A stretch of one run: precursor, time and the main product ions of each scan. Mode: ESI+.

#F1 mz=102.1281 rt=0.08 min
60.045, 100
60.081, 16
84.079, 1
102.124, 61

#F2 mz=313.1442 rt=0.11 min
59.064, 3
65.043, 1
91.056, 69
121.025, 2
149.023, 100
205.085, 32
239.073, 4
271.931, 1
296.197, 2
296.218, 1
313.142, 52

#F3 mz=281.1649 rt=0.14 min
93.031, 1
121.026, 3
122.028, 4
123.029, 3
149.018, 56
150.021, 76
151.023, 100
158.990, 1
205.081, 5
206.082, 9
207.085, 19

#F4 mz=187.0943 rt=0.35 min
55.057, 11
67.057, 16
70.062, 9
74.930, 10
79.053, 15
81.068, 29
88.021, 24
95.083, 33
97.075, 15
99.042, 8
99.078, 8
104.990, 16
105.067, 8
113.001, 9
113.063, 24
115.050, 11
123.075, 76
125.056, 9
126.089, 11
127.074, 18
127.949, 14
130.047, 18
131.079, 23
132.976, 9
141.087, 57
142.063, 10
143.081, 9
145.092, 50
151.071, 48
155.060, 9
168.049, 14
169.049, 17
169.060, 17
169.081, 100
169.960, 16
187.093, 97

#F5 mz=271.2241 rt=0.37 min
59.062, 6
62.984, 35
104.992, 62
105.997, 6
106.997, 29
127.090, 7
128.954, 40
128.987, 5
135.003, 49
137.096, 4
139.059, 4
144.984, 32
167.051, 4
170.011, 5
179.069, 5
181.084, 4
182.055, 4
186.995, 50
187.143, 11
188.001, 11
188.999, 80
189.048, 48
189.085, 6
197.079, 8
202.965, 3
210.987, 23
211.076, 7
211.102, 5
211.134, 4
226.986, 100
235.089, 4
253.123, 3
253.146, 4
253.176, 4
253.217, 12
254.138, 8

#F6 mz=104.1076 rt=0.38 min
56.050, 1
58.065, 23
59.073, 2
60.082, 32
104.105, 100

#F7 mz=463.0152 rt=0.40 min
104.991, 2
135.003, 55
186.995, 3
217.004, 6
217.049, 1
217.083, 4
269.000, 5
298.072, 1
299.009, 100
299.094, 1
299.121, 1
320.951, 2
381.006, 2
381.091, 2
381.235, 1
402.928, 1
402.960, 1
463.012, 59

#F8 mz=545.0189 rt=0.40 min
135.002, 31
186.994, 6
217.006, 5
217.083, 3
244.950, 1
267.075, 2
267.119, 1
267.153, 1
268.997, 9
299.009, 80
299.084, 2
299.116, 2
301.139, 1
320.935, 2
329.074, 1
351.001, 1
351.019, 2
381.011, 7
381.044, 1
381.089, 3
402.994, 1
433.002, 3
463.015, 30
463.053, 2
484.943, 1
484.968, 2
484.999, 1
501.016, 1
545.014, 100

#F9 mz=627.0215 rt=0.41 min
135.003, 23
186.995, 8
217.009, 6
217.078, 2
268.999, 14
269.032, 3
299.010, 100
299.084, 1
301.135, 6
301.153, 1
313.027, 1
380.998, 4
381.047, 3
381.081, 8
381.102, 2
402.930, 2
402.994, 2
433.008, 9
463.015, 48
463.076, 7
463.129, 2
466.988, 2
515.007, 6
544.960, 2
545.016, 46
545.095, 2
545.125, 2
548.926, 3
566.912, 2
566.942, 2
566.970, 4
567.002, 3
587.972, 2
597.456, 2
608.996, 4
627.022, 96

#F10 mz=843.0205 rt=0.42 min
186.993, 4
269.000, 25
299.015, 2
351.002, 10
433.006, 39
514.972, 3
515.002, 37
515.024, 14
596.999, 1
597.031, 14
597.073, 2
618.992, 5
660.915, 3
676.887, 5
678.952, 14
679.010, 48
679.065, 6
722.902, 2
760.943, 5
760.978, 2
761.001, 5
764.995, 5
782.894, 2
782.922, 2
782.946, 5
782.997, 2
783.072, 6
783.181, 1
833.921, 3
843.026, 100

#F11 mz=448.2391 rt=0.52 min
59.062, 11
60.066, 3
60.083, 1
62.061, 1
105.070, 7
106.072, 1
119.053, 1
121.065, 2
129.051, 1
133.066, 1
267.114, 1
293.122, 2
297.141, 2
311.120, 1
311.139, 1
325.119, 1
367.351, 1
387.178, 4
388.191, 1
389.188, 3
389.207, 1
390.194, 1
413.185, 7
413.313, 1
430.177, 1
431.201, 26
448.242, 100

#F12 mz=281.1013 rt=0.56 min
57.074, 2
59.060, 1
69.034, 1
85.028, 2
91.055, 1
95.038, 1
98.974, 2
107.084, 3
119.048, 9
121.027, 4
122.031, 3
123.032, 4
129.069, 1
135.081, 4
137.062, 1
149.024, 63
150.026, 84
151.029, 100
159.001, 1
160.997, 1
167.068, 1
205.087, 3
206.090, 15
207.090, 20
221.021, 1
223.132, 1
263.176, 2
263.198, 3
264.160, 2

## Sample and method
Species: Homo sapiens
Sample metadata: material: lipid standards; method: reversed-phase LC-MS positive mode QTOF; run type: standard
Title: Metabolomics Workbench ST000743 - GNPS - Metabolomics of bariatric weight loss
